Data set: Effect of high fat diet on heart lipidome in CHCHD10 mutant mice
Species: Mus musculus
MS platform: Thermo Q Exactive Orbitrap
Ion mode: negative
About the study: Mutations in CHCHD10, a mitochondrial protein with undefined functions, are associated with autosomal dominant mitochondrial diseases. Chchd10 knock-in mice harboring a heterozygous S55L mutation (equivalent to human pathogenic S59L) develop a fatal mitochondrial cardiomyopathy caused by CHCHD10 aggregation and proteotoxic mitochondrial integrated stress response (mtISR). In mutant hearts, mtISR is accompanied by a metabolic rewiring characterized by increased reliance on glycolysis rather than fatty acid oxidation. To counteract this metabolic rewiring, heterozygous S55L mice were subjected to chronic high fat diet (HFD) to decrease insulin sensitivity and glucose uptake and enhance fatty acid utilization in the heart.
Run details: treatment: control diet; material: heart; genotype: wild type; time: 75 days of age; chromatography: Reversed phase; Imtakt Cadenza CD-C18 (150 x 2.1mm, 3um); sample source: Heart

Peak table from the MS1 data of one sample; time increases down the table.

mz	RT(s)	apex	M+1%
646.5558	1268	8.0e4	63
727.5439	1268	7.5e4	-
703.5684	1268	7.2e4	-
903.7596	1268	6.8e4	70
759.5480	1268	6.8e4	-
622.5358	1268	6.5e4	-
1036.7510	1268	5.7e4	28
609.9462	1268	5.7e4	-
609.1591	1268	5.5e4	-
297.2435	1268	5.2e4	-
653.5842	1269	2.1e5	45
1180.7940	1269	1.7e5	71
928.6812	1269	1.0e5	-
1031.7328	1269	7.6e4	68
995.6638	1269	5.8e4	-
741.5582	1269	5.6e4	-
742.5768	1270	9.2e4	48
1197.7825	1270	5.7e4	-
640.5443	1271	3.5e5	-
871.6623	1271	2.6e5	48
848.5798	1271	1.1e5	53
871.6956	1272	3.9e5	56
824.6155	1272	1.7e5	50
901.6624	1272	1.5e5	60
922.6600	1272	1.1e5	87
789.6257	1272	1.1e5	52
718.5620	1272	8.4e4	68
865.5712	1272	7.0e4	-
939.6819	1272	6.3e4	75
877.7042	1274	3.0e5	52
851.6692	1274	8.9e4	-
918.6547	1274	5.5e4	-
1461.9447	1274	5.4e4	-
969.6497	1274	5.2e4	-
727.5842	1275	6.0e4	-
677.5923	1275	5.1e4	-
818.6290	1276	4.0e5	49
896.6428	1276	2.8e5	76
856.6240	1276	1.9e5	54
920.6264	1276	1.1e5	52
